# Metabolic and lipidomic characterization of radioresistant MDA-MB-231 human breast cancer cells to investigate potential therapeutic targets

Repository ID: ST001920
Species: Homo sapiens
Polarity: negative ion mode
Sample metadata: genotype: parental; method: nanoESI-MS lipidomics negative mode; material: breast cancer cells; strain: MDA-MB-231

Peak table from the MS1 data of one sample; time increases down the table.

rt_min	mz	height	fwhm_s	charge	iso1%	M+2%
0.96	865.6	3.1e3	2	-	-	-
0.96	590.8	2.9e3	5	-	-	-
0.96	511.4	5.4e3	4	-	-	-
0.96	567.4	4.0e3	2	-	-	-
0.96	534.1	3.7e3	7	-	-	-
0.96	835.3	3.4e3	2	-	-	-
0.96	624.2	3.2e3	2	-	-	-
0.96	1040.3	2.6e3	5	-	-	-
0.96	1086.6	2.5e3	5	-	-	-
0.97	568.2	6.1e3	5	1	53	-
0.97	835.7	5.8e3	2	1	72	-
0.97	592.1	5.5e3	17	-	-	-
0.97	589.4	3.1e3	4	-	-	-
0.97	600.0	3.0e3	10	-	-	-
0.97	1068.2	2.7e3	24	-	-	-
0.97	642.1	2.5e3	4	-	-	-
0.97	812.5	2.4e3	4	1	77	-
0.97	607.9	4.4e3	2	-	-	-
0.97	557.5	3.5e3	5	-	-	-
0.97	508.5	3.1e3	3	-	-	-
0.97	597.9	2.7e3	14	-	-	-
0.97	559.7	5.0e3	6	-	-	-
0.97	886.1	3.7e3	1	-	-	-
0.97	819.5	3.4e3	5	-	-	-
0.97	580.1	3.3e3	7	-	-	-
0.97	1040.9	3.2e3	2	-	-	-
0.97	549.4	3.2e3	3	-	-	-
0.97	591.6	2.8e3	5	-	-	-
0.97	785.3	5.5e3	4	-	-	-
0.97	578.1	5.0e3	3	-	-	-
0.97	549.8	3.0e3	4	-	-	-
0.97	626.2	2.8e3	7	-	-	-
0.97	758.3	4.0e3	3	-	-	-
0.97	1040.6	3.2e3	9	-	-	-
0.97	776.5	3.2e3	3	-	-	-
0.98	859.5	2.8e3	7	-	-	-
0.98	588.1	5.7e3	8	-	-	-
0.98	807.3	5.2e3	3	-	-	-
0.98	512.1	3.2e3	7	-	-	-
0.98	748.6	4.9e3	7	1	57	-
0.98	818.4	4.0e3	2	-	-	-
0.98	833.4	3.3e3	4	-	-	-
0.98	630.8	3.2e3	16	-	-	-
0.98	812.3	3.0e3	3	-	-	-
0.98	834.9	2.8e3	6	-	-	-
0.98	810.4	3.4e3	9	1	65	-
0.98	640.1	2.6e3	19	-	-	-
0.98	790.5	5.5e3	8	-	-	-
0.98	549.1	3.1e3	7	-	-	-
0.98	588.7	3.1e3	1	-	-	-
0.98	1039.4	2.9e3	15	-	-	-
0.98	811.3	2.6e3	2	-	-	-
0.99	612.1	5.8e3	18	-	-	-
0.99	590.2	4.4e3	3	-	-	-
0.99	615.6	3.8e3	3	-	-	-
0.99	783.8	3.5e3	4	-	-	-
0.99	766.6	2.5e3	8	-	-	-
0.99	748.7	3.6e3	1	-	-	-
0.99	596.8	3.3e3	4	-	-	-
0.99	622.2	2.8e3	14	-	-	-
0.99	863.6	6.3e3	4	1	82	-
0.99	595.2	5.9e3	9	-	-	-
0.99	558.4	5.7e3	4	-	-	-
0.99	758.1	4.4e3	17	-	-	-
0.99	761.7	4.3e3	1	-	-	-
0.99	556.4	3.1e3	4	-	-	-
0.99	632.1	2.8e3	1	-	-	-
0.99	792.6	2.4e3	2	-	-	-
0.99	612.4	4.9e3	1	-	-	-
0.99	576.1	4.1e3	15	-	-	-
0.99	615.2	4.1e3	8	-	-	-
0.99	718.6	3.9e3	3	-	-	-
0.99	633.0	3.3e3	10	-	-	-
0.99	540.1	3.2e3	2	-	-	-
0.99	719.6	3.2e3	7	-	-	-
0.99	791.5	2.7e3	5	-	-	-
1.00	889.7	3.8e3	2	-	-	-
1.00	617.0	3.5e3	15	-	-	-
1.00	578.6	3.4e3	1	-	-	-
1.00	631.1	3.3e3	4	-	-	-
1.00	1040.7	3.2e3	4	-	-	-
1.00	552.1	3.1e3	5	-	-	-
1.00	834.7	3.0e3	2	-	-	-
1.00	773.6	2.8e3	6	1	60	-
1.00	1038.6	2.5e3	8	-	-	-
1.00	507.0	2.5e3	4	-	-	-
1.00	548.3	2.3e3	7	-	-	-
1.00	582.4	4.9e3	5	-	-	-
1.00	566.8	4.8e3	3	-	-	-
1.00	590.4	3.6e3	6	-	-	-
1.00	805.7	3.1e3	6	-	-	-
1.00	600.0	3.1e3	12	-	-	-
1.00	1012.9	2.6e3	2	-	-	-
1.00	778.5	2.4e3	6	1	67	-
1.00	1062.8	2.3e3	11	-	-	-
1.00	583.8	6.2e3	6	-	-	-
1.00	607.7	5.0e3	4	-	-	-
1.00	579.4	3.5e3	4	-	-	-
1.00	831.6	3.2e3	10	-	-	-
1.00	510.7	3.0e3	1	-	-	-
